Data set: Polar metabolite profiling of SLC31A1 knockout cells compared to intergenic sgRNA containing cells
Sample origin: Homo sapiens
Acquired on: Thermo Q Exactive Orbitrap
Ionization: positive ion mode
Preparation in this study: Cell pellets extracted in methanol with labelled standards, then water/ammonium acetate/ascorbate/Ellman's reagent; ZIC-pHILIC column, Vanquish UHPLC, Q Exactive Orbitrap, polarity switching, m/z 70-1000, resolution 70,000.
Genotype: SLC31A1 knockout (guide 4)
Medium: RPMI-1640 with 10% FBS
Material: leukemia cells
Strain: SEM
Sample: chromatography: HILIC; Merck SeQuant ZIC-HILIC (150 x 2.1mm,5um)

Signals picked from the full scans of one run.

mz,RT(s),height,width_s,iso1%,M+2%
85.076,11,1.1e6,7,-,-
85.076,27,9.3e5,5,-,-
103.087,27,3.8e5,5,-,-
119.082,27,2.5e5,5,-,-
149.023,34,1.0e6,26,-,-
118.086,35,2.3e6,28,-,-
85.076,50,1.2e6,6,4,-
98.071,50,4.7e5,9,-,-
103.087,50,3.5e5,6,-,-
237.196,60,1.4e6,73,-,-
85.076,63,8.3e5,5,-,-
103.087,63,2.5e5,5,-,-
85.076,74,1.2e6,5,-,-
98.071,74,7.2e5,5,-,-
103.087,74,3.9e5,5,-,-
119.082,74,2.5e5,5,-,-
73.076,76,2.3e5,22,-,-
144.982,85,3.3e5,90,-,-
884.542,90,3.1e5,8,-,-
841.574,90,2.7e5,10,73,-
385.273,90,2.6e5,8,-,-
84.508,91,2.0e6,5,-,-
902.392,91,1.5e6,8,62,17
838.558,91,1.5e6,13,54,-
836.542,91,1.4e6,9,44,-
87.623,91,7.6e5,5,-,-
887.561,91,7.2e5,17,61,-
902.574,91,6.3e5,16,59,-
538.520,91,5.9e5,8,32,-
788.541,91,5.3e5,20,-,-
629.548,91,4.8e5,9,-,-
84.507,91,4.5e5,5,-,-
814.559,91,4.4e5,8,-,-
605.550,91,4.3e5,21,-,-
885.546,91,4.0e5,8,52,-
812.543,91,3.9e5,8,-,-
544.419,91,3.5e5,13,-,-
577.518,91,3.4e5,7,52,-
339.289,91,3.3e5,6,-,-
928.590,91,2.8e5,6,-,-
89.617,91,2.7e5,6,-,-
930.605,91,2.6e5,12,57,-
627.533,93,1.2e6,13,49,-
658.291,93,1.1e6,9,30,-
663.453,93,1.1e6,12,56,-
885.365,93,1.0e6,8,48,-
680.478,93,8.7e5,12,62,-
700.570,93,8.0e5,16,-,-
691.311,93,6.8e5,9,-,-
762.528,93,5.9e5,8,49,85
520.508,93,3.9e5,12,-,-
84.396,93,3.4e5,7,-,-
84.731,93,3.2e5,9,-,-
693.327,93,2.9e5,7,-,-
884.610,93,2.9e5,10,-,-
530.403,93,2.8e5,8,-,-
625.518,93,2.7e5,7,-,-
869.371,93,2.2e5,5,-,-
654.331,94,2.3e6,9,36,-
856.582,94,2.0e6,12,59,-
724.526,94,1.8e6,22,-,-
750.539,94,1.8e6,22,55,-
854.567,94,1.6e6,10,58,-
676.301,94,1.4e6,10,35,-
830.568,94,1.2e6,13,51,-
776.553,94,1.1e6,23,-,-
748.523,94,8.8e5,15,44,-
882.603,94,5.7e5,12,-,-
646.255,94,5.6e5,10,-,-
878.567,94,4.7e5,20,60,-
789.547,94,4.6e5,7,-,-
822.597,94,4.5e5,14,-,-
78.174,94,4.3e5,5,-,-
684.201,94,4.2e5,8,71,-
531.407,94,4.1e5,7,-,-
824.649,94,3.8e5,26,-,-
603.534,94,3.7e5,23,-,-
688.264,94,3.4e5,13,-,-
420.319,94,3.2e5,10,-,-
889.576,94,2.8e5,12,-,-
816.575,94,2.8e5,9,-,-
92.620,94,2.6e5,6,-,-
766.535,95,2.3e6,20,48,-
763.594,95,2.2e6,25,-,-
792.588,95,2.0e6,15,52,-
804.552,95,1.2e6,14,48,-
858.594,95,1.1e6,13,60,-
860.613,95,1.0e6,15,58,-
190.050,95,1.0e6,8,-,-
672.270,95,9.5e5,10,41,-
371.315,95,9.5e5,12,28,-
89.842,95,8.2e5,16,-,-
90.066,95,7.8e5,16,-,-
795.569,95,7.3e5,22,-,-
637.303,95,7.2e5,9,39,-
880.584,95,7.1e5,15,75,-
87.734,95,6.4e5,6,-,-
722.509,95,6.1e5,18,-,-
742.536,95,5.9e5,23,52,-
692.294,95,5.4e5,12,32,-
87.175,95,4.7e5,8,-,-
92.732,95,4.4e5,16,-,-
92.508,95,4.3e5,8,-,-
89.618,95,4.2e5,10,-,-
86.951,95,4.2e5,9,-,-
90.177,95,4.1e5,13,-,-
167.034,95,4.0e5,6,-,-
121.028,95,3.3e5,8,-,-
558.434,95,3.1e5,8,-,-
90.290,95,2.8e5,10,-,-
81.617,95,2.6e5,7,-,-
82.955,95,2.5e5,7,-,-
815.562,95,2.4e5,9,-,-
92.844,95,2.3e5,9,-,-
429.372,95,2.2e5,8,-,-
87.399,96,2.3e6,23,-,-
756.551,96,2.1e6,18,-,-
792.552,96,2.0e6,21,46,-
766.571,96,1.7e6,20,-,-
84.620,96,1.7e6,23,-,-
820.619,96,1.6e6,23,53,-
81.394,96,1.4e6,21,-,-
87.511,96,1.2e6,21,-,-
773.622,96,1.2e6,17,-,-
84.284,96,9.8e5,20,-,-
818.603,96,9.4e5,15,63,-
692.556,96,8.0e5,23,47,-
771.569,96,7.6e5,16,-,-
678.504,96,7.0e5,20,-,-
797.586,96,5.9e5,21,-,-
81.505,96,5.8e5,7,-,-
820.581,96,5.5e5,15,-,-
824.613,96,4.8e5,22,53,-
764.556,96,3.5e5,14,-,-
82.951,96,3.3e5,22,-,-
758.220,96,2.9e5,8,-,-
78.503,96,2.8e5,15,-,-
526.431,96,2.5e5,5,-,-
704.522,97,2.0e6,16,49,-
716.557,97,1.1e6,23,-,-
125.000,97,1.1e6,18,-,-
754.569,97,8.3e5,23,-,-
369.351,97,5.7e5,14,-,-
778.535,97,4.9e5,18,-,-
702.538,97,4.9e5,12,-,-
810.677,97,2.8e5,12,-,-
648.271,97,2.7e5,8,-,-
769.591,98,1.4e6,23,-,-
312.326,98,1.0e6,16,-,-
791.623,98,9.8e5,24,-,-
678.468,98,8.6e5,11,34,-
764.600,98,5.0e5,30,-,-
89.953,98,4.4e5,20,-,-
411.361,98,3.9e5,14,-,-
380.330,98,3.8e5,14,-,-
277.179,98,3.1e5,7,-,-
506.529,98,3.1e5,10,-,-
438.378,98,2.8e5,7,-,-
89.952,98,2.3e5,13,-,-
717.526,98,2.3e5,9,-,-
718.536,99,1.8e6,21,56,-
85.076,99,1.1e6,7,-,-
798.598,99,1.1e6,21,50,-
336.326,99,8.4e5,15,-,-
842.659,99,5.0e5,24,-,-
740.520,99,4.8e5,15,-,-
634.406,99,3.3e5,10,-,-
556.440,99,3.0e5,6,-,-
729.589,99,2.9e5,17,-,-
482.405,99,2.8e5,8,-,-
662.438,99,2.7e5,8,-,-
81.618,99,2.5e5,10,-,-
78.285,99,2.5e5,13,-,-
87.287,99,2.4e5,15,-,-
704.487,99,2.3e5,9,-,-
797.622,101,2.2e6,22,48,-
701.555,101,1.5e6,20,58,-
87.623,101,1.4e6,23,-,-
770.602,101,1.4e6,20,62,-
800.613,101,1.3e6,25,56,-
676.452,101,1.1e6,15,55,-
757.554,101,1.1e6,14,-,-
796.581,101,1.0e6,21,-,-
767.575,101,8.1e5,17,-,-
717.559,101,6.1e5,23,-,-
388.211,101,6.0e5,13,-,-
87.398,101,5.9e5,22,-,-
84.618,101,3.9e5,21,-,-
821.586,101,3.6e5,10,-,-
84.731,101,3.3e5,10,-,-
211.180,101,2.7e5,45,-,-
424.363,101,2.7e5,11,-,-
149.010,102,2.2e6,11,-,-
774.634,102,2.2e6,26,52,13
772.618,102,1.9e6,26,-,-
838.628,102,1.8e6,22,55,-
753.559,102,1.4e6,23,-,-
321.242,102,1.2e6,18,-,-
399.250,102,1.1e6,14,-,-
650.438,102,1.1e6,17,-,-
822.633,102,1.1e6,18,54,-
725.529,102,8.8e5,23,50,-
78.174,102,7.9e5,13,-,-
87.734,102,7.1e5,10,-,-
754.534,102,6.9e5,23,46,-
730.572,102,6.4e5,24,53,-
346.164,102,6.2e5,22,-,-
81.505,102,6.1e5,6,-,-
780.586,102,5.7e5,22,-,-
392.254,102,5.5e5,13,-,-
664.526,102,5.0e5,17,-,-
716.522,102,4.8e5,23,-,-
636.421,102,4.5e5,16,-,-
738.541,102,4.3e5,14,-,-
84.396,102,4.3e5,10,-,-
782.600,102,3.6e5,13,-,-
313.321,102,3.5e5,14,-,-
758.599,102,3.3e5,16,-,-
331.002,102,2.8e5,5,-,-
184.070,102,2.8e5,15,-,-
728.556,102,2.6e5,20,-,-
743.575,102,2.6e5,13,-,-
744.589,103,2.3e6,24,50,-
207.174,103,2.3e6,23,-,-
149.051,103,1.8e6,7,-,-
352.159,103,1.8e6,11,-,-
770.564,103,1.7e6,23,-,-
794.565,103,1.4e6,22,-,-
476.004,103,1.3e6,11,-,-
387.192,103,1.2e6,15,28,-
675.541,103,9.6e5,16,46,-
720.550,103,7.5e5,18,51,-
449.148,103,5.7e5,10,-,-
287.237,103,5.3e5,28,-,-
779.575,103,5.2e5,23,-,-
733.587,103,4.5e5,5,-,-
648.422,103,3.8e5,16,-,-
81.392,103,3.7e5,16,-,-
638.571,103,3.3e5,14,-,-
728.521,103,3.2e5,18,-,-
87.509,103,3.2e5,22,-,-
826.628,103,3.1e5,13,-,-
131.086,103,3.1e5,28,-,-
332.310,103,3.1e5,13,-,-
140.011,103,2.6e5,16,-,-
862.625,104,1.5e6,22,59,-
748.612,104,1.0e6,25,46,-
378.968,104,8.1e5,10,-,-
572.334,104,7.7e5,14,-,-
866.038,104,7.7e5,11,-,-
608.391,104,6.2e5,22,-,-
811.665,104,4.9e5,24,-,-
329.211,104,4.4e5,16,-,-
352.320,104,4.3e5,23,-,-
759.605,104,4.0e5,11,-,-
776.608,104,3.7e5,29,-,-
365.135,104,3.7e5,28,-,-
755.574,104,3.5e5,21,-,-
163.021,104,3.4e5,15,-,-
89.840,104,2.9e5,18,-,-
284.222,105,1.8e6,22,16,-
425.010,105,1.0e6,11,-,-
275.112,105,7.9e5,15,-,-
550.351,105,7.7e5,15,-,-
466.175,105,7.0e5,11,-,-
731.604,105,6.9e5,21,-,-
689.557,105,6.6e5,21,-,-
708.543,105,6.2e5,18,-,-
293.211,105,6.0e5,17,-,-
870.993,105,6.0e5,8,-,-
359.148,105,5.8e5,15,-,-
554.287,105,5.7e5,18,-,-
651.441,105,4.4e5,19,-,-
691.545,105,4.1e5,21,-,-
505.981,105,3.4e5,8,-,-
717.588,105,3.4e5,21,-,-
83.049,105,3.4e5,7,-,-
433.331,105,3.3e5,16,-,-
99.055,105,2.9e5,11,-,-
406.999,106,1.6e6,10,23,-
530.288,106,1.6e6,13,30,-
376.175,106,1.4e6,14,22,-
279.159,106,1.2e6,26,23,-
305.247,106,8.4e5,22,-,-
438.971,106,7.7e5,13,-,-
502.040,106,6.9e5,13,-,-
456.982,106,6.6e5,11,-,-
171.138,106,5.6e5,15,-,-
279.231,106,5.2e5,15,-,-
277.216,106,5.1e5,14,-,-
251.164,106,4.4e5,16,-,-
427.008,106,4.2e5,10,-,-
280.263,106,3.0e5,6,-,-
295.190,106,2.9e5,14,-,-
233.153,107,2.1e6,18,17,-
813.681,107,1.8e6,33,-,-
524.371,107,1.8e6,22,33,-
778.571,107,1.2e6,25,-,-
329.005,107,9.7e5,15,-,-
732.581,107,7.1e5,16,55,-
622.406,107,7.0e5,16,-,-
306.125,107,6.7e5,13,-,-
255.122,107,6.5e5,10,-,-
799.636,107,6.3e5,21,-,-
815.694,107,6.0e5,26,-,-
150.057,107,5.8e5,14,-,-
237.112,107,5.5e5,13,-,-
556.302,107,5.0e5,14,-,-
742.572,107,4.8e5,25,-,-
107.085,107,4.8e5,18,-,-
777.557,107,4.7e5,30,-,-
78.779,107,3.7e5,14,-,-
462.966,107,3.6e5,10,-,-
148.052,107,3.5e5,19,-,-
319.226,109,1.3e6,13,31,-
446.992,109,1.2e6,10,-,-
281.174,109,1.0e6,18,-,-
267.195,109,9.3e5,19,-,-
106.013,109,6.4e5,10,-,-
133.101,109,4.4e5,21,-,-
817.646,109,4.2e5,24,-,-
508.303,109,4.0e5,15,-,-
781.589,109,3.9e5,22,73,-
329.138,109,3.8e5,16,-,-
208.178,109,3.7e5,26,-,-
316.212,109,3.4e5,15,-,-
271.205,109,3.2e5,20,-,-
580.361,109,3.1e5,10,-,-
145.101,109,2.7e5,18,-,-
218.139,110,1.4e6,11,-,-
263.164,110,1.1e6,14,-,-
327.008,110,9.6e5,16,-,-
522.355,110,8.7e5,13,-,-
338.107,110,6.7e5,20,-,-
209.117,110,6.1e5,14,-,-
258.148,110,5.9e5,13,-,-
162.076,110,5.2e5,9,-,-
353.078,110,4.7e5,19,-,-
522.319,110,4.5e5,17,-,-
73.065,110,4.1e5,30,-,-
287.200,110,3.6e5,16,-,-
291.195,110,3.4e5,21,-,-
330.263,110,3.2e5,13,-,-
305.211,110,3.1e5,15,-,-
812.670,110,2.5e5,11,-,-
323.222,110,2.4e5,10,-,-
301.216,111,9.1e5,26,-,-
814.685,111,8.3e5,30,-,-
549.978,111,8.2e5,11,-,-
282.206,111,7.7e5,22,-,-
247.169,111,6.7e5,15,-,-
297.242,111,4.4e5,19,-,-
311.221,111,4.4e5,15,-,-
285.185,111,4.1e5,18,-,-
269.138,111,4.0e5,9,-,-
181.122,111,4.0e5,17,-,-
551.975,111,3.9e5,6,-,-
189.164,111,3.8e5,24,-,-
187.126,111,3.7e5,58,-,-
251.200,111,3.4e5,16,-,-
289.216,111,3.3e5,17,-,-
131.107,111,3.3e5,11,-,-
345.274,111,3.1e5,6,-,-
219.101,111,3.1e5,27,-,-
283.190,111,3.0e5,9,-,-
149.068,112,1.6e6,10,-,-
101.060,112,1.2e6,15,-,-
315.195,112,1.2e6,25,-,-
117.091,112,1.0e6,9,-,-
149.070,112,8.7e5,17,-,-
209.153,112,7.5e5,18,-,-
235.169,112,6.8e5,21,-,-
209.060,112,6.2e5,13,-,-
295.226,112,6.1e5,16,-,-
249.185,112,6.0e5,11,-,-
276.159,112,5.8e5,14,-,-
187.148,112,5.5e5,20,-,-
121.101,112,5.3e5,21,-,-
167.107,112,5.3e5,13,-,-
269.211,112,4.8e5,9,-,-
345.205,112,4.7e5,17,-,-
424.026,112,4.3e5,9,-,-
221.117,112,3.9e5,25,-,-
217.159,112,3.9e5,17,-,-
193.122,112,3.7e5,16,-,-
293.175,112,3.3e5,14,-,-
123.044,112,3.1e5,14,-,-
292.109,112,2.9e5,8,-,-
149.109,113,1.7e6,18,-,-
496.340,113,1.1e6,25,43,-
303.231,113,1.0e6,23,-,-
501.115,113,8.1e5,13,-,-
192.138,113,6.7e5,7,-,-
215.143,113,6.5e5,22,-,-
118.067,113,6.3e5,10,-,-
309.227,113,6.2e5,8,-,-
219.174,113,5.9e5,15,-,-
335.221,113,5.0e5,23,-,-
266.084,113,4.0e5,13,-,-
225.196,113,3.7e5,22,-,-
